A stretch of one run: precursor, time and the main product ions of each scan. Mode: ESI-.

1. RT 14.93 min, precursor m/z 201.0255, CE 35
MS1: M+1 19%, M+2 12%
[59.0136,100.0]

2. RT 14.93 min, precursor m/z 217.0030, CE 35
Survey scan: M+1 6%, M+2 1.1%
[59.0136,100.0] [78.9588,6.2] [96.9694,6.9] [174.9923,6.5]

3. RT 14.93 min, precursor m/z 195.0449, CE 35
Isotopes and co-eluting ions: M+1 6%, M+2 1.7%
[42.0092,7.9] [45.0311,4.7] [59.0136,8.7] [59.0469,5.9] [60.0532,21.4] [61.0594,13.1] [68.9955,17.0] [69.0313,5.5] [78.9588,77.0] [87.0418,19.8] [88.0148,52.0] [88.0481,61.6] [89.0211,100.0] [89.0544,19.8] [90.0274,18.4] [96.9694,56.6] [112.0148,36.3] [112.9853,7.0] [113.0210,78.1] [114.0273,53.5] [146.9994,4.2] [195.0447,5.9]

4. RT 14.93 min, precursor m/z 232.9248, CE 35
[59.0136,100.0] [154.9470,5.0] [214.9136,2.3]

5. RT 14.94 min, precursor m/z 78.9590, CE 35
[41.2671,2.6] [42.7868,2.1] [50.6600,1.7] [50.7282,2.6] [60.0169,2.8] [61.0179,3.9] [62.9640,3.7] [75.0787,2.1] [78.9588,100.0]

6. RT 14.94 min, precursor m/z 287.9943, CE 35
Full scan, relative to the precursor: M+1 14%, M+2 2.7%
[59.0136,100.0] [143.9517,3.2]

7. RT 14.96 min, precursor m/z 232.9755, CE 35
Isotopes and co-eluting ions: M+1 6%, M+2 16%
[59.0136,100.0] [154.9470,4.9] [214.9136,2.2]

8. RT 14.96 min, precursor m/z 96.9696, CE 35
[76.9698,2.1] [78.9588,100.0] [96.9694,6.8]

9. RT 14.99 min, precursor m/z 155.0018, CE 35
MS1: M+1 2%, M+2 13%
[59.0136,100.0]

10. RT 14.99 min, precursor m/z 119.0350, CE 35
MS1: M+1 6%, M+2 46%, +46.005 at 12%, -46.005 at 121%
[59.0136,100.0]

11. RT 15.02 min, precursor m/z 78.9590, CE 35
[42.5240,4.0] [43.9355,3.7] [44.7201,3.3] [53.5875,3.5] [61.0180,4.0] [64.0063,4.0] [78.9588,100.0]

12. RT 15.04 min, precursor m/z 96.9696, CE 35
[78.9588,100.0] [96.9693,6.3]

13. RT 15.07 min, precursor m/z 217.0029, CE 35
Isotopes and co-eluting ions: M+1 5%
[59.0135,100.0] [78.9588,43.6] [96.9693,43.8] [139.9763,2.6] [147.8578,2.7] [156.1027,2.2] [174.9926,5.8] [210.0588,2.5]

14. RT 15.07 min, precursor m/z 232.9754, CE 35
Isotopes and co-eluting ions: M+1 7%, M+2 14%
[59.0136,100.0] [64.9279,2.0] [75.0086,2.2] [88.0181,2.2] [96.9693,2.5] [127.0746,2.5]

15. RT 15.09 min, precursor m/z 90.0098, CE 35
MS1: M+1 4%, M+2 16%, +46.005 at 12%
[41.9982,23.6] [42.0451,3.0] [58.0059,3.1] [59.9850,60.0] [61.0450,3.3] [64.0065,3.4] [72.9929,4.8] [90.0095,100.0]

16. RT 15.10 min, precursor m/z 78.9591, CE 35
[45.4418,1.9] [45.9931,2.6] [50.7158,1.7] [50.7284,2.4] [62.9639,5.5] [64.0065,3.9] [70.5316,1.8] [78.9588,100.0]

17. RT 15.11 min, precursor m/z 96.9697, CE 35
[78.9588,100.0] [96.9693,5.9]

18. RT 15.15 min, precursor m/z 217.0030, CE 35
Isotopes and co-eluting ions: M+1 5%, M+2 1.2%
[59.0135,100.0] [78.9588,50.8] [96.9693,51.9] [174.9919,7.8]

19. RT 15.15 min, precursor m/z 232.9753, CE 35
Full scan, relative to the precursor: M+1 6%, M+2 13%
[59.0136,100.0] [154.9467,2.0] [188.9849,2.1]

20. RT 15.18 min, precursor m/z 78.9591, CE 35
[45.9932,3.3] [47.2758,1.9] [50.7269,2.7] [50.7282,3.6] [52.6543,1.6] [59.4799,1.4] [62.9638,5.1] [64.0064,6.5] [73.4119,1.4] [73.8795,1.5] [78.9587,100.0]

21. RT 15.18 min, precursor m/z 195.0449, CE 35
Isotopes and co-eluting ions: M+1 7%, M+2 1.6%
[41.9982,4.5] [42.0093,4.2] [45.0312,3.9] [59.0137,3.9] [59.0470,3.4] [60.0531,19.2] [61.0594,9.6] [78.9588,97.8] [87.0418,12.7] [88.0148,43.9] [88.0481,45.3] [89.0211,83.3] [89.0544,15.4] [90.0273,8.0] [96.9694,100.0] [97.1186,3.5] [98.0499,3.1] [98.0700,3.0] [112.0148,24.5] [113.0211,63.3] [114.0273,42.4] [135.1530,3.0]

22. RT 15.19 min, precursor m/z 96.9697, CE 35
[78.9588,100.0] [96.9693,6.2]

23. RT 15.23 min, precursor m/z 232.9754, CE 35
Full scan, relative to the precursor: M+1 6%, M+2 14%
[59.0136,100.0] [154.9470,2.3]

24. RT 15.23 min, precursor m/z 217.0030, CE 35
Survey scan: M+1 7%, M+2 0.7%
[59.0136,100.0] [78.9588,39.6] [96.9694,42.0] [174.9922,4.8]

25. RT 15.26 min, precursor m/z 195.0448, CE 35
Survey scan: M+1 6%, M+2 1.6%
[41.0030,3.0] [42.0093,3.2] [44.0249,5.9] [45.0312,2.7] [59.0136,2.7] [60.0532,15.5] [61.0594,13.6] [67.0187,3.4] [68.0250,4.6] [69.0311,3.5] [78.9588,97.7] [87.0086,3.9] [87.0418,16.1] [88.0148,40.2] [88.0481,48.0] [89.0210,98.0] [89.0544,23.8] [90.0274,14.7] [96.9693,100.0] [112.0147,31.7] [113.0210,68.9] [114.0273,48.8]

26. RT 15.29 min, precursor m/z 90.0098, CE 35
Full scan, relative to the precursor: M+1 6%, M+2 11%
[41.9982,4.1] [58.0058,2.4] [59.9260,1.0] [59.9850,25.3] [64.0066,0.9] [67.0768,1.0] [74.0635,0.9] [90.0095,100.0]

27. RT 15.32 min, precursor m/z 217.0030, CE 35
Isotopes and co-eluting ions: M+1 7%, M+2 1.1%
[59.0136,100.0] [78.9588,31.1] [96.9693,34.3] [174.9920,5.8]

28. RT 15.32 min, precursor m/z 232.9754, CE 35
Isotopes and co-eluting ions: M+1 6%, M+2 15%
[59.0136,100.0]

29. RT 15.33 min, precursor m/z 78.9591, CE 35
[45.9931,2.7] [48.5112,1.1] [48.9274,1.1] [49.4566,1.2] [50.7280,1.9] [57.6909,1.1] [62.9639,4.1] [64.0064,9.4] [65.0874,1.2] [69.3986,1.1] [71.6673,1.1] [72.0775,1.1] [78.9588,100.0]

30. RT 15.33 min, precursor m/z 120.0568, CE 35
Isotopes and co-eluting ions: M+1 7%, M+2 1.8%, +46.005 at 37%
[59.0136,97.9] [60.0169,100.0] [120.0564,3.0]

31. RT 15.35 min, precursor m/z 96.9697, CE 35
[78.9588,100.0] [96.9693,5.6]

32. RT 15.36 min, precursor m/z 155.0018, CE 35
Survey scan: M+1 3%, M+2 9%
[59.0136,100.0]

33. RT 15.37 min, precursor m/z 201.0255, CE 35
[41.9712,49.0] [46.0208,51.5] [50.7277,100.0] [53.6620,44.5] [70.1627,41.6] [113.5808,52.0] [115.3929,46.4] [154.6781,47.5] [192.0717,49.7]

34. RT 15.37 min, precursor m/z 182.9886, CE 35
[82.0381,80.6] [83.9966,78.4] [94.0274,87.5] [127.9153,100.0] [160.1562,85.9] [175.1804,78.1]

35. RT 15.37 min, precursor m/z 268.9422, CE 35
[46.0935,54.4] [48.6901,64.8] [52.3480,63.6] [63.1031,55.9] [64.7182,63.1] [66.4713,69.4] [67.1447,60.6] [81.2446,64.2] [82.4892,62.8] [83.9589,78.5] [85.5895,59.7] [89.2293,68.5] [149.6171,100.0] [149.6246,87.6] [149.6413,71.9] [169.5494,76.0] [245.0448,72.2] [250.1478,67.7] [254.4041,68.2]

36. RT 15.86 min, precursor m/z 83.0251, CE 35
[47.5824,61.1] [50.7277,100.0] [58.2745,56.8] [63.0290,62.5]

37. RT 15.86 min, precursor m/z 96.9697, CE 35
[43.0170,51.5] [43.0299,52.2] [45.5390,48.1] [47.7600,59.4] [50.3440,49.3] [50.7278,100.0] [59.1833,54.4] [59.5650,47.3]

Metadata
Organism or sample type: Homo sapiens
Mass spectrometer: Thermo Orbitrap Fusion Lumos Tribrid
Preparation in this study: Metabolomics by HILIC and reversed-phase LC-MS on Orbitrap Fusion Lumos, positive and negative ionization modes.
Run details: treatment: untreated control; method: HILIC negative mode; health: leukemia, short-term responder to CD19 CAR T therapy; material: CAR-T cells
Title: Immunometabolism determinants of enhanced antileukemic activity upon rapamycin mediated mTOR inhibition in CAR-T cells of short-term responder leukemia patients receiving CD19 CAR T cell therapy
